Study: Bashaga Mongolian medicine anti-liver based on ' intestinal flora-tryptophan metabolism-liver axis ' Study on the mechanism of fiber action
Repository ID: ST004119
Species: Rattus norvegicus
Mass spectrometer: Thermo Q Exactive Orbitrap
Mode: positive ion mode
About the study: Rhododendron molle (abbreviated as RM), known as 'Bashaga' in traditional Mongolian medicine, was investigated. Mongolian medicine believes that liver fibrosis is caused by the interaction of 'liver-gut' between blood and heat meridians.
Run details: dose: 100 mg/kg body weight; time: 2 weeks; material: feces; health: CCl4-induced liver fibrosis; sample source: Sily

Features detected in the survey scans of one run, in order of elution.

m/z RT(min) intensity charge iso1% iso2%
155.1066 7.25 1.4e6 - - -
171.1167 7.25 1.3e6 - - -
227.1791 7.25 1.3e6 - - -
257.1897 7.25 1.3e6 - - -
515.3348 7.25 1.0e6 - - -
129.0699 7.25 7.9e5 - - -
157.1012 7.25 7.3e5 - - -
109.0996 7.25 6.3e5 - - -
217.1587 7.25 5.5e5 - - -
132.0808 7.25 5.1e5 - - -
283.2053 7.25 4.9e5 - - -
889.4876 7.28 2.2e6 - - -
153.0909 7.28 1.6e6 - - -
223.1691 7.28 1.5e6 - - -
829.5551 7.28 1.4e6 1 56 -
513.3554 7.28 1.3e6 - - -
834.5076 7.28 1.2e6 - - -
357.0935 7.28 1.2e6 - - -
600.3576 7.28 1.2e6 - - -
233.1533 7.28 1.1e6 - - -
545.3434 7.28 1.1e6 - - -
286.2558 7.28 9.8e5 - - -
151.1117 7.28 8.2e5 - - -
175.1116 7.28 7.3e5 - - -
191.1430 7.28 6.7e5 - - -
115.0545 7.28 6.6e5 - - -
401.3044 7.28 3.8e5 - - -
291.1952 7.28 3.6e5 - - -
412.2738 7.32 1.4e6 - - -
488.2457 7.32 1.2e6 - - -
371.2407 7.32 7.6e5 - - -
169.1012 7.32 7.0e5 - - -
415.1880 7.35 1.5e6 - - -
443.3149 7.35 1.5e6 - - -
213.1635 7.35 1.4e6 - - -
483.3085 7.35 8.6e5 - - -
405.3145 7.35 8.5e5 - - -
488.2300 7.35 8.4e5 - - -
219.1380 7.35 5.8e5 - - -
299.2581 7.35 5.6e5 - - -
331.2476 7.35 5.2e5 - - -
501.3193 7.35 4.5e5 - - -
547.3611 7.35 4.2e5 - - -
527.3345 7.35 2.3e5 - - -
503.3704 7.39 2.6e6 1 36 -
427.3206 7.39 2.2e6 1 38 -
485.3238 7.39 1.6e6 - - -
445.3673 7.39 1.3e6 - - -
471.3466 7.39 1.2e6 1 33 -
893.5541 7.39 1.1e6 - - -
391.3353 7.39 1.1e6 - - -
445.3308 7.39 1.0e6 - - -
471.3092 7.39 9.6e5 - - -
865.5324 7.39 9.6e5 - - -
413.3044 7.39 7.2e5 1 29 -
529.2495 7.39 5.6e5 - - -
507.3085 7.39 4.5e5 - - -
489.3567 7.39 4.3e5 - - -
525.3190 7.39 4.1e5 - - -
385.3460 7.39 3.3e5 - - -
531.3284 7.39 3.0e5 - - -
577.2333 7.39 2.9e5 - - -
487.3041 7.39 2.6e5 - - -
395.2939 7.39 2.5e5 - - -
455.3518 7.42 2.7e6 1 32 -
441.3722 7.42 1.8e6 - - -
293.2108 7.42 1.4e6 1 19 -
273.2574 7.42 8.6e5 - - -
459.3825 7.42 6.9e5 - - -
498.3269 7.42 6.7e5 - - -
453.3361 7.42 6.3e5 1 34 -
170.0964 7.42 5.8e5 - - -
393.2861 7.42 5.7e5 - - -
461.3257 7.42 3.4e5 - - -
379.2990 7.42 3.1e5 - - -
670.3633 7.42 3.0e5 - - -
311.1849 7.42 2.9e5 - - -
475.3039 7.42 2.6e5 - - -
102.0343 7.46 2.6e6 - - -
423.3620 7.46 9.1e5 - - -
358.3676 7.46 5.1e5 - - -
505.3518 7.46 2.3e5 - - -
313.2733 7.49 2.4e6 1 21 -
411.3255 7.49 2.3e6 1 35 -
488.3730 7.49 2.2e6 1 31 -
528.3655 7.49 2.1e6 - - -
479.3129 7.49 1.8e6 1 31 -
421.3096 7.49 1.5e6 - - -
393.3149 7.49 1.3e6 - - -
381.3149 7.49 1.2e6 - - -
281.2474 7.49 1.1e6 - - -
470.3637 7.49 1.0e6 1 34 -
263.2368 7.49 7.4e5 - - -
417.2969 7.49 6.0e5 - - -
353.2661 7.49 4.9e5 - - -
102.5360 7.49 2.6e5 - - -
295.2631 7.49 2.3e5 - - -
444.3187 7.49 2.1e5 - - -
245.2261 7.49 1.9e5 - - -
401.3414 7.53 2.6e6 1 35 -
